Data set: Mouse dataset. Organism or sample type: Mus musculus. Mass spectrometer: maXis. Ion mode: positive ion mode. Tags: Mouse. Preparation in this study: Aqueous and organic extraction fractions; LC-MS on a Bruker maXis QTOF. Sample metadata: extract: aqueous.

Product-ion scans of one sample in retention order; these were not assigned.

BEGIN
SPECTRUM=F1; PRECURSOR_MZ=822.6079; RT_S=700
Ion m/z | RelativeIntensity
115.0527 | 11
124.9950 | 8
146.9804 | 59
152.1462 | 8
184.0722 | 100
287.0381 | 8
319.2003 | 8
339.2168 | 9
342.2311 | 7
387.2370 | 8
479.3419 | 10
517.3508 | 8
569.3594 | 8
607.6015 | 7
617.5524 | 18
618.5527 | 13
618.6052 | 8
619.5491 | 9
637.4635 | 11
639.5284 | 11
640.5348 | 18
640.5804 | 10
641.8471 | 10
665.8768 | 9
677.6012 | 8
715.9849 | 7
761.5012 | 9
762.5822 | 9
763.5122 | 13
763.5336 | 18
763.5510 | 15
764.5499 | 15
765.5602 | 20
810.5841 | 8
820.5350 | 7
820.6207 | 8
END

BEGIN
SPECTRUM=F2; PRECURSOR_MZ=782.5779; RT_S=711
Ion m/z | RelativeIntensity
98.9845 | 1
109.1004 | 1
124.9994 | 2
146.9806 | 13
147.9810 | 1
183.2112 | 1
184.0731 | 100
185.0756 | 4
186.0768 | 2
335.3293 | 1
389.3076 | 1
465.2312 | 2
575.5043 | 3
577.5190 | 3
578.5221 | 1
579.5298 | 2
597.4818 | 6
598.4779 | 2
599.4995 | 3
601.5162 | 4
602.5080 | 2
640.5804 | 1
641.5793 | 8
642.5853 | 3
645.6040 | 1
721.4725 | 5
722.4745 | 4
723.4902 | 4
724.4969 | 3
725.5051 | 3
780.5476 | 8
END

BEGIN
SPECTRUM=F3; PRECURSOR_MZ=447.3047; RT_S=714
Ion m/z | RelativeIntensity
136.9331 | 7
153.0509 | 6
162.9549 | 6
163.0111 | 6
167.0647 | 9
169.0177 | 6
173.1331 | 6
177.1656 | 6
178.9662 | 6
184.9422 | 6
188.1113 | 6
195.9350 | 6
207.0363 | 7
223.1068 | 6
226.0386 | 6
233.9553 | 7
252.9374 | 6
258.0431 | 6
285.1731 | 6
286.9976 | 8
295.1808 | 6
295.2047 | 7
323.2194 | 6
331.2083 | 7
333.2247 | 7
348.7436 | 7
358.9638 | 7
363.2191 | 6
369.1940 | 6
382.2130 | 6
390.0580 | 6
406.3000 | 7
412.3155 | 7
417.3134 | 7
426.3140 | 14
447.3055 | 100
END

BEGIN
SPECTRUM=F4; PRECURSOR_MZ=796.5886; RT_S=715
Ion m/z | RelativeIntensity
51.9963 | 3
95.9721 | 3
146.9816 | 9
162.9589 | 3
184.0723 | 100
185.0747 | 10
399.7794 | 5
413.3143 | 3
415.2303 | 3
454.3032 | 3
502.3283 | 4
589.5604 | 3
591.5574 | 4
605.5382 | 3
611.4518 | 4
611.5272 | 8
613.4708 | 10
614.4843 | 3
625.5213 | 4
627.5176 | 3
629.5750 | 3
633.3943 | 3
652.9725 | 4
653.5542 | 4
654.9523 | 4
655.5651 | 6
656.5969 | 4
733.4617 | 3
735.5148 | 11
736.4502 | 4
736.5198 | 5
737.4766 | 6
738.5587 | 4
784.5811 | 3
794.5044 | 3
794.5816 | 5
END

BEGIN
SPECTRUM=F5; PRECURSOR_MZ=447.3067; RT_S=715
Ion m/z | RelativeIntensity
95.0811 | 5
107.0836 | 4
118.9186 | 5
135.0884 | 5
136.9290 | 5
145.0830 | 9
149.0250 | 6
152.9934 | 6
157.1229 | 5
162.9462 | 5
175.1396 | 5
180.9525 | 5
186.0804 | 9
186.9502 | 5
187.0373 | 5
203.1401 | 6
204.0090 | 5
211.0763 | 6
228.9743 | 6
238.0613 | 5
239.1681 | 5
241.0307 | 4
303.2396 | 5
337.2777 | 11
338.2607 | 5
347.2287 | 5
358.3079 | 5
359.2550 | 7
360.7041 | 6
368.0514 | 6
372.3401 | 6
395.3190 | 5
401.2276 | 5
417.3173 | 5
418.3058 | 5
447.3052 | 100
END

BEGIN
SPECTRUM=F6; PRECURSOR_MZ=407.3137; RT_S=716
Ion m/z | RelativeIntensity
95.0889 | 7
104.1059 | 6
107.0733 | 6
124.0891 | 6
125.0025 | 9
135.1150 | 7
143.8806 | 7
159.0322 | 7
159.0849 | 6
169.0539 | 8
178.1285 | 6
181.0971 | 8
184.0723 | 100
185.0788 | 10
195.0111 | 6
201.0013 | 6
201.0916 | 7
209.0863 | 6
245.1266 | 7
262.2494 | 9
263.2288 | 10
264.2681 | 21
265.2586 | 8
296.1868 | 6
303.2188 | 6
313.2030 | 7
321.2081 | 8
331.2126 | 12
335.1628 | 6
337.2053 | 16
339.2168 | 14
340.2179 | 8
343.1981 | 7
357.2300 | 13
363.2448 | 10
405.1814 | 6
END

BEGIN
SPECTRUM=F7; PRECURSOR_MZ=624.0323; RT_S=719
Ion m/z | RelativeIntensity
269.9396 | 1
287.9463 | 1
289.9379 | 1
309.9494 | 1
331.9520 | 2
351.9641 | 2
353.9561 | 1
373.9624 | 1
391.9709 | 1
393.9713 | 3
413.9796 | 2
415.9701 | 2
455.9844 | 3
475.9945 | 3
477.9882 | 5
540.0067 | 15
541.0107 | 2
558.0212 | 3
622.0287 | 100
624.0375 | 2
END

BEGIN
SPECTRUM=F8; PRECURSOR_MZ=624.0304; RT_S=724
Ion m/z | RelativeIntensity
125.9920 | 1
248.9803 | 1
269.9360 | 1
331.9519 | 3
333.9476 | 1
351.9616 | 1
393.9696 | 3
413.9745 | 3
415.9741 | 3
455.9865 | 3
457.9869 | 1
475.9940 | 4
477.9879 | 5
478.9908 | 1
540.0049 | 11
541.0123 | 2
558.0139 | 4
622.0292 | 100
624.0278 | 4
END

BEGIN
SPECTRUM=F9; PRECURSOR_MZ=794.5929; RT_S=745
Ion m/z | RelativeIntensity
95.0871 | 4
125.0000 | 4
146.9806 | 18
164.0100 | 4
184.0725 | 100
185.0776 | 18
186.0773 | 5
341.3039 | 3
385.2645 | 3
389.2922 | 4
589.5212 | 3
589.5717 | 3
590.5637 | 3
591.5291 | 4
605.5449 | 7
606.5433 | 11
607.5507 | 4
608.5598 | 3
611.4831 | 6
613.4764 | 12
613.5602 | 3
614.4828 | 5
614.5169 | 3
637.5234 | 3
651.5254 | 8
652.5327 | 3
653.5369 | 4
654.5526 | 4
655.5689 | 4
735.5259 | 11
736.4478 | 5
736.5387 | 6
737.5190 | 6
790.6238 | 4
792.1157 | 4
794.6022 | 8
END

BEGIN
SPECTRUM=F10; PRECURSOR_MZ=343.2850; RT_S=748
Ion m/z | RelativeIntensity
95.0813 | 3
96.0854 | 3
97.0848 | 3
97.0985 | 3
98.9861 | 3
104.1101 | 4
107.0940 | 3
108.0953 | 3
120.0893 | 2
125.0009 | 21
125.0248 | 3
125.0823 | 3
125.1112 | 3
126.0024 | 2
140.8625 | 2
149.0835 | 3
149.1349 | 2
151.9255 | 3
166.0606 | 4
183.8989 | 3
184.0721 | 100
184.1829 | 2
185.0762 | 9
186.0942 | 3
212.1101 | 3
212.1420 | 3
241.1083 | 3
250.2572 | 3
256.2618 | 9
257.2703 | 2
262.9483 | 3
264.2116 | 3
264.2682 | 71
265.2736 | 9
266.2748 | 3
283.1738 | 3
END

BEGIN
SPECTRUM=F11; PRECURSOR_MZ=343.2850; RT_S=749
Ion m/z | RelativeIntensity
73.0594 | 2
91.0514 | 2
95.0832 | 5
96.0892 | 2
98.1052 | 3
98.9874 | 3
104.1081 | 2
107.0858 | 2
114.9738 | 3
121.0968 | 3
124.9991 | 21
135.1117 | 3
143.0060 | 2
166.0600 | 7
167.0623 | 2
184.0725 | 100
185.0798 | 5
186.0725 | 2
203.1744 | 2
205.1451 | 3
222.2220 | 2
232.1507 | 2
240.2499 | 3
244.1183 | 2
247.9518 | 2
250.1177 | 2
250.2529 | 3
254.0878 | 2
256.2642 | 4
257.2578 | 2
264.2668 | 73
265.2728 | 9
266.2713 | 3
285.1801 | 2
341.3869 | 2
341.4163 | 2
END

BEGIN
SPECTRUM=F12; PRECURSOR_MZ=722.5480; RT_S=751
Ion m/z | RelativeIntensity
104.1065 | 2
109.0990 | 1
124.9990 | 2
146.9810 | 17
184.0725 | 41
185.0762 | 3
264.2681 | 1
268.2588 | 1
280.2600 | 3
462.7919 | 1
463.2875 | 1
463.8252 | 1
502.4975 | 11
503.5006 | 2
520.5042 | 6
521.5110 | 2
542.1355 | 1
542.4901 | 100
543.4929 | 22
666.4796 | 77
667.4844 | 17
668.4952 | 1
693.5191 | 1
720.5817 | 1
722.5510 | 2
END

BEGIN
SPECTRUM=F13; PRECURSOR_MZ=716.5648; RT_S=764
Ion m/z | RelativeIntensity
109.0996 | 2
124.9986 | 3
135.1165 | 4
146.9817 | 2
184.0724 | 78
185.0766 | 4
196.0717 | 2
247.2442 | 4
252.2684 | 24
253.2684 | 4
254.2437 | 3
264.2678 | 100
265.2703 | 25
266.2757 | 4
272.2552 | 7
273.2570 | 2
282.2776 | 11
283.2807 | 4
300.2795 | 2
490.4863 | 2
506.4925 | 9
507.4971 | 2
518.4912 | 29
519.4946 | 11
520.5002 | 8
521.5092 | 3
536.4991 | 18
537.5032 | 9
538.5223 | 8
556.5239 | 4
557.5236 | 2
575.4976 | 3
698.5539 | 7
699.5546 | 3
700.5622 | 2
714.5233 | 2
END

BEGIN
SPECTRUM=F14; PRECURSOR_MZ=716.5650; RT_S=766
Ion m/z | RelativeIntensity
125.0008 | 3
184.0727 | 100
185.0748 | 6
219.2061 | 2
247.2392 | 2
252.2687 | 19
253.2663 | 3
254.2502 | 2
264.2676 | 72
265.2697 | 15
266.2723 | 3
272.2592 | 2
273.2654 | 2
282.2775 | 7
283.2812 | 3
300.2840 | 1
314.2629 | 2
490.5117 | 1
506.4899 | 10
508.5013 | 1
518.4897 | 17
519.4948 | 8
520.5045 | 7
521.5048 | 3
536.4992 | 13
537.5007 | 4
538.5128 | 5
542.4870 | 1
556.5331 | 2
557.5283 | 2
575.5001 | 2
577.5276 | 2
698.5544 | 6
699.5598 | 3
700.5649 | 2
714.4979 | 3
END

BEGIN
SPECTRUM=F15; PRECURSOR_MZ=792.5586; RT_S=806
Ion m/z | RelativeIntensity
95.0843 | 2
105.0703 | 2
109.1000 | 2
117.0703 | 2
119.0858 | 1
123.1159 | 2
124.9991 | 2
133.1008 | 3
135.1168 | 1
145.1000 | 2
146.9816 | 2
157.1020 | 1
161.1281 | 1
171.1135 | 1
184.0733 | 100
185.0763 | 8
185.1287 | 1
186.0771 | 1
199.1442 | 2
201.1623 | 1
267.2686 | 3
310.3116 | 1
341.3024 | 5
354.2778 | 3
385.2740 | 3
606.5508 | 2
610.5671 | 1
649.5152 | 4
650.5201 | 2
651.5324 | 85
652.5361 | 39
653.5399 | 11
654.5464 | 2
731.5031 | 2
789.6039 | 3
790.5677 | 2
END

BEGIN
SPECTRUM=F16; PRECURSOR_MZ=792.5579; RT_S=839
Ion m/z | RelativeIntensity
104.1038 | 1
123.1180 | 2
125.0006 | 2
127.1477 | 2
131.0858 | 2
145.0982 | 2
146.9800 | 2
147.1129 | 2
184.0725 | 100
185.0765 | 13
186.0769 | 10
187.0820 | 3
201.1657 | 2
211.1374 | 2
267.2673 | 3
341.3085 | 3
385.2771 | 2
526.3853 | 2
603.5289 | 4
603.6351 | 2
604.5386 | 9
605.5378 | 4
606.5544 | 2
629.5485 | 2
649.5195 | 2
650.5145 | 2
651.5340 | 16
652.5375 | 5
653.5468 | 9
654.5563 | 3
655.5590 | 12
788.6118 | 5
789.6068 | 4
790.5328 | 2
790.6122 | 3
792.5587 | 2
END

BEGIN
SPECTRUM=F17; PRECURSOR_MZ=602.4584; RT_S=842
Ion m/z | RelativeIntensity
95.0890 | 5
229.1102 | 7
267.2645 | 6
282.1098 | 8
293.1807 | 6
300.1909 | 6
308.1684 | 7
320.1676 | 10
321.1418 | 15
322.1421 | 10
323.1457 | 7
335.1424 | 7
336.1506 | 7
339.1720 | 7
348.1559 | 7
348.1940 | 8
377.1874 | 8
387.2021 | 6
391.2077 | 12
404.2242 | 8
414.2498 | 7
433.2556 | 17
446.2613 | 6
447.2700 | 6
460.2823 | 6
460.3130 | 6
461.2916 | 8
474.3091 | 6
502.3601 | 7
516.3325 | 11
517.3452 | 10
544.3653 | 7
545.3636 | 6
558.0150 | 6
587.4492 | 8
602.4532 | 100
END

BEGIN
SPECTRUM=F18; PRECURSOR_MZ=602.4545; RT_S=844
Ion m/z | RelativeIntensity
205.2049 | 8
209.0315 | 7
239.2269 | 6
279.1259 | 6
304.1105 | 5
319.1713 | 7
320.1498 | 6
321.1331 | 20
322.1389 | 13
323.1542 | 11
324.1649 | 5
325.7112 | 6
338.1674 | 6
339.1768 | 7
346.1745 | 6
348.1690 | 6
360.2133 | 6
391.2083 | 7
404.2130 | 5
405.2228 | 5
434.2661 | 6
441.2486 | 5
448.2536 | 6
461.3102 | 9
461.9842 | 5
475.2994 | 6
499.3848 | 6
516.3525 | 19
517.3435 | 9
530.3756 | 10
532.4067 | 10
573.4345 | 6
576.4579 | 5
588.4357 | 7
599.4810 | 6
602.4553 | 100
END

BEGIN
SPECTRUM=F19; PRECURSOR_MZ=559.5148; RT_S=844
Ion m/z | RelativeIntensity
97.0122 | 9
184.0771 | 8
257.7621 | 5
262.2516 | 8
337.1347 | 5
363.9398 | 5
419.2268 | 7
459.3955 | 5
540.5197 | 7
543.2578 | 8
550.4249 | 5
557.3618 | 11
557.4113 | 8
557.4651 | 5
559.5129 | 100
END

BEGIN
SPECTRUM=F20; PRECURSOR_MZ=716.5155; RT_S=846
Ion m/z | RelativeIntensity
95.0891 | 4
109.1034 | 4
112.1132 | 3
120.9722 | 4
125.0003 | 3
164.9879 | 3
175.0110 | 4
181.0521 | 4
184.0725 | 100
185.0809 | 3
188.1035 | 5
233.1771 | 4
235.0652 | 4
237.0650 | 3
239.2364 | 5
250.2515 | 4
254.2437 | 4
263.2359 | 4
306.2715 | 3
308.2891 | 4
311.2218 | 4
319.2610 | 3
329.1924 | 4
337.2776 | 5
339.2888 | 4
411.2018 | 4
411.3431 | 4
506.3687 | 4
551.5422 | 5
567.3823 | 4
575.5054 | 17
576.5089 | 12
577.5187 | 35
578.5186 | 12
579.5289 | 7
671.9986 | 3
END

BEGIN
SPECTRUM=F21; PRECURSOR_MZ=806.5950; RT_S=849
Ion m/z | RelativeIntensity
117.0725 | 2
119.0860 | 3
121.0968 | 2
124.9994 | 4
131.0868 | 2
133.0984 | 2
146.9830 | 16
147.1144 | 2
159.1166 | 2
184.0728 | 100
185.0782 | 3
207.9998 | 2
335.3264 | 2
354.2893 | 3
385.2730 | 7
413.3137 | 2
603.5427 | 3
621.4848 | 2
623.4980 | 2
625.5144 | 16
626.5217 | 7
627.5410 | 2
663.5652 | 3
664.5490 | 3
665.5798 | 7
666.5829 | 5
667.5893 | 3
669.6251 | 2
690.4846 | 2
745.4717 | 2
746.4852 | 2
749.5010 | 10
750.5201 | 5
751.5082 | 2
803.5740 | 2
804.5269 | 3
END

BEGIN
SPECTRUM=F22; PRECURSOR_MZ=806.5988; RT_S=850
Ion m/z | RelativeIntensity
97.1004 | 2
98.9863 | 2
103.0589 | 2
123.1212 | 2
125.0016 | 3
129.0689 | 2
141.1614 | 2
146.9833 | 8
161.0946 | 2
164.0050 | 2
184.0736 | 100
185.0763 | 4
186.0807 | 2
354.2781 | 2
385.2736 | 4
386.2781 | 5
387.2828 | 2
420.3407 | 2
465.3268 | 2
509.2573 | 2
603.5352 | 5
605.5337 | 2
623.4897 | 2
625.5126 | 5
626.5269 | 3
663.5615 | 6
664.5716 | 2
665.5825 | 5
666.5850 | 6
667.5919 | 3
745.5021 | 2
747.4998 | 2
749.5058 | 7
750.5103 | 2
804.4940 | 2
804.5898 | 2
END

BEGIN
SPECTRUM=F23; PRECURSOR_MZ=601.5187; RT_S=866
Ion m/z | RelativeIntensity
91.0556 | 12
93.0712 | 23
99.0897 | 13
107.0857 | 22
108.0891 | 10
109.1033 | 12
112.0289 | 11
113.1016 | 14
119.0861 | 14
121.1038 | 10
123.1159 | 13
133.1021 | 20
136.1182 | 11
151.0658 | 11
161.1285 | 11
165.1234 | 11
165.1653 | 11
167.1422 | 20
175.1452 | 12
177.1607 | 11
223.1935 | 10
263.2431 | 14
264.2798 | 14
265.2523 | 19
305.1147 | 11
322.1451 | 11
323.1509 | 17
338.1848 | 12
391.2192 | 18
402.3629 | 12
418.2498 | 12
433.2670 | 11
517.4831 | 11
545.4128 | 11
558.0062 | 10
601.5218 | 100
END

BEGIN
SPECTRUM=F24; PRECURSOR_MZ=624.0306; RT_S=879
Ion m/z | RelativeIntensity
167.9999 | 1
186.9694 | 2
194.1230 | 1
205.9725 | 1
225.9968 | 1
245.9439 | 1
251.9590 | 1
262.2564 | 2
267.9355 | 2
287.9570 | 1
288.9384 | 2
289.9537 | 2
290.9269 | 2
308.9608 | 1
313.2768 | 2
333.9473 | 2
334.9310 | 2
339.2925 | 1
351.9583 | 1
373.9628 | 2
393.9652 | 3
397.8996 | 1
413.9769 | 5
415.9669 | 5
455.3178 | 1
455.9795 | 5
457.9895 | 2
475.9901 | 4
477.9827 | 7
540.0044 | 16
541.0029 | 3
558.0239 | 6
559.0280 | 2
622.0281 | 100
622.2963 | 2
624.0298 | 4
END

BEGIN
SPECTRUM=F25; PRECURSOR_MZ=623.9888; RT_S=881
Ion m/z | RelativeIntensity
123.9984 | 2
125.9898 | 2
210.9204 | 2
248.9724 | 2
250.9821 | 2
262.2468 | 2
269.9371 | 2
289.9419 | 3
290.9155 | 2
291.9388 | 2
292.9251 | 2
311.9462 | 2
329.9572 | 2
331.9590 | 3
349.9592 | 2
353.9555 | 2
371.9671 | 2
392.0182 | 2
393.9724 | 3
394.9746 | 2
411.9775 | 2
413.9784 | 3
414.9725 | 2
415.9679 | 4
434.9417 | 2
442.8972 | 2
455.9864 | 3
475.9982 | 4
477.9897 | 7
494.0096 | 2
520.0103 | 2
540.0030 | 16
540.9984 | 4
558.0203 | 8
559.0276 | 2
622.0284 | 100
END

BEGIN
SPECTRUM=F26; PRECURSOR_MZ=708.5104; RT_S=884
Ion m/z | RelativeIntensity
184.0720 | 11
187.0107 | 8
328.0867 | 9
439.2025 | 20
440.2108 | 11
447.1259 | 13
478.3138 | 9
478.3442 | 12
495.2732 | 48
496.2700 | 36
499.1767 | 7
500.3202 | 12
502.3299 | 15
551.3318 | 70
552.3254 | 37
552.5291 | 15
553.3200 | 14
555.6820 | 8
565.5684 | 15
598.1525 | 14
604.0127 | 9
604.5215 | 9
607.3946 | 61
608.3964 | 48
609.3997 | 18
609.7097 | 9
610.3881 | 11
622.6084 | 8
663.4551 | 100
663.5356 | 12
664.4594 | 34
664.5222 | 14
665.4644 | 20
706.1372 | 19
706.4651 | 9
708.5087 | 8
END

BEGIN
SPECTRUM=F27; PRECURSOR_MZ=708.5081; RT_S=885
Ion m/z | RelativeIntensity
184.0774 | 3
307.1096 | 4
352.7365 | 3
382.1636 | 3
383.1401 | 3
384.1492 | 3
415.7265 | 3
423.8328 | 3
431.5293 | 7
439.2026 | 24
439.9085 | 3
440.2068 | 11
441.2997 | 3
470.1486 | 3
495.2636 | 84
496.2678 | 35
497.2737 | 13
497.3925 | 3
551.3271 | 100
551.6127 | 4
552.3317 | 50
553.3353 | 10
553.7790 | 3
554.3519 | 3
576.1342 | 3
584.3704 | 3
607.3912 | 83
608.3946 | 45
609.3985 | 11
610.3865 | 6
663.4529 | 65
663.5698 | 3
664.4549 | 29
665.4596 | 11
666.4569 | 3
708.5009 | 3
END

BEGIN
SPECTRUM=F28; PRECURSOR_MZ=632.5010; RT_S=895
Ion m/z | RelativeIntensity
151.0736 | 22
165.0825 | 12
189.0246 | 11
201.1147 | 14
202.1222 | 16
203.1265 | 11
217.1282 | 12
240.2318 | 10
248.1058 | 13
250.2547 | 10
262.2480 | 12
265.2644 | 10
268.2941 | 9
280.2580 | 12
282.2757 | 11
287.2344 | 15
306.1428 | 19
306.3084 | 11
307.1519 | 14
323.1557 | 10
337.1863 | 12
338.1957 | 10
350.1886 | 11
353.1962 | 12
366.1993 | 36
367.2052 | 10
373.0173 | 12
411.2261 | 11
415.3368 | 10
533.3172 | 11
534.4576 | 10
572.4709 | 10
616.4767 | 13
617.4727 | 16
629.3552 | 9
632.4983 | 100
END

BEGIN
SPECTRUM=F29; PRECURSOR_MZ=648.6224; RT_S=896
Ion m/z | RelativeIntensity
97.1065 | 8
109.1096 | 8
121.0992 | 6
137.0947 | 6
164.0587 | 7
166.9725 | 7
168.0415 | 8
191.9306 | 7
224.0775 | 6
247.2512 | 8
250.2484 | 6
251.2600 | 9
252.2688 | 14
253.2768 | 15
262.2550 | 26
263.2618 | 7
264.2693 | 100
265.1931 | 7
265.2684 | 35
266.2793 | 9
266.8421 | 6
280.2637 | 8
282.2763 | 8
335.1830 | 6
337.2813 | 7
370.1630 | 7
370.2856 | 6
397.2535 | 11
600.6617 | 8
601.6669 | 6
612.5863 | 7
630.6268 | 20
631.4724 | 8
631.6116 | 8
632.6248 | 8
645.4488 | 7
END

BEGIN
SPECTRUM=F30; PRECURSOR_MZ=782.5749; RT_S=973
Ion m/z | RelativeIntensity
124.0139 | 2
125.0017 | 4
125.1379 | 2
146.9802 | 14
151.0828 | 2
151.1464 | 2
184.0726 | 100
185.0736 | 5
201.0890 | 2
206.1326 | 2
208.0027 | 3
330.2792 | 2
341.3024 | 3
361.2753 | 3
389.2979 | 3
420.3215 | 2
473.6582 | 3
522.3337 | 2
524.2960 | 2
577.5115 | 4
578.5296 | 3
597.4838 | 6
598.4831 | 2
598.5360 | 3
599.5005 | 2
635.4050 | 3
639.5644 | 4
640.5717 | 2
641.5776 | 10
642.5834 | 6
643.5975 | 4
721.4714 | 4
722.4554 | 3
723.5145 | 3
724.4771 | 3
780.5475 | 9
END

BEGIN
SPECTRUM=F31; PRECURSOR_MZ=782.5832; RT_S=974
Ion m/z | RelativeIntensity
98.9870 | 1
104.1082 | 2
125.0011 | 2
146.9812 | 17
147.9896 | 2
183.9990 | 1
184.0728 | 100
185.0753 | 2
203.1802 | 2
331.2856 | 3
361.2699 | 1
389.3016 | 2
390.3059 | 1
417.3338 | 2
524.3679 | 1
575.5007 | 3
576.5038 | 1
577.5226 | 5
578.5198 | 2
597.4886 | 11
598.4871 | 2
598.5552 | 1
599.5003 | 5
600.4985 | 3
637.5670 | 1
638.5554 | 1
639.5693 | 2
641.5868 | 10
642.5939 | 5
643.5908 | 1
687.4448 | 1
721.4731 | 5
722.4800 | 2
723.4884 | 5
724.4983 | 2
780.5530 | 6
END

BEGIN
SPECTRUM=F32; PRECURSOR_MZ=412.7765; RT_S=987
Ion m/z | RelativeIntensity
96.9985 | 8
98.9862 | 10
125.0005 | 37
136.9310 | 11
139.0191 | 9
141.0256 | 8
162.9460 | 14
163.0143 | 54
180.9572 | 15
184.0683 | 18
189.0024 | 9
210.9660 | 14
232.9247 | 11
241.1176 | 8
299.3088 | 8
304.3535 | 8
319.1930 | 93
319.2744 | 8
320.2003 | 23
321.2013 | 25
323.2259 | 26
331.2140 | 10
337.2043 | 100
338.2059 | 25
339.2212 | 10
341.2349 | 18
342.2390 | 12
343.1928 | 9
346.2007 | 8
348.8257 | 9
355.2181 | 21
357.2377 | 16
359.2437 | 11
361.1583 | 9
365.2384 | 10
371.2253 | 11
END

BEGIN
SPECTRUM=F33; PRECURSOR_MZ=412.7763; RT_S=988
Ion m/z | RelativeIntensity
104.1113 | 9
124.9995 | 14
136.9304 | 13
153.0043 | 7
154.9401 | 11
155.9751 | 7
163.0146 | 19
174.9407 | 7
180.9570 | 7
181.0275 | 11
184.0732 | 6
188.9225 | 6
192.9564 | 8
213.0415 | 6
232.9245 | 8
252.1458 | 7
289.2781 | 7
303.2155 | 10
319.1929 | 61
320.1921 | 10
321.2138 | 8
322.2091 | 7
323.2112 | 7
323.2419 | 7
329.1766 | 6
337.2035 | 100
338.2118 | 16
339.2163 | 11
340.2478 | 9
341.2323 | 18
343.1964 | 9
345.2122 | 10
355.2107 | 10
365.2320 | 6
366.2479 | 7
371.2222 | 6
END

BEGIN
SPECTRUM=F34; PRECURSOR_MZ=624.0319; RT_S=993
Ion m/z | RelativeIntensity
125.9903 | 1
289.9420 | 1
331.9534 | 1
393.9702 | 3
413.9738 | 2
415.9709 | 2
455.9865 | 3
475.9939 | 2
477.9877 | 5
540.0042 | 14
541.0056 | 2
558.0133 | 4
622.0286 | 100
624.0302 | 3
END

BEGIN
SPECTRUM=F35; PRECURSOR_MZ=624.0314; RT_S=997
Ion m/z | RelativeIntensity
289.9430 | 1
290.9269 | 1
331.9517 | 2
351.9571 | 2
353.9548 | 1
393.9699 | 4
413.9760 | 2
415.9739 | 3
455.9875 | 3
475.9927 | 4
477.9890 | 4
478.9907 | 1
540.0053 | 14
541.0072 | 2
558.0156 | 4
622.0291 | 100
624.0330 | 2
END

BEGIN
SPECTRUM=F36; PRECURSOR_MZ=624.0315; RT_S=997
Ion m/z | RelativeIntensity
289.9412 | 1
290.9257 | 1
331.9514 | 2
351.9580 | 2
393.9718 | 4
413.9750 | 2
415.9709 | 3
455.9855 | 3
475.9917 | 3
477.9902 | 5
540.0051 | 12
541.0067 | 2
558.0164 | 4
622.0294 | 100
624.0304 | 2
END
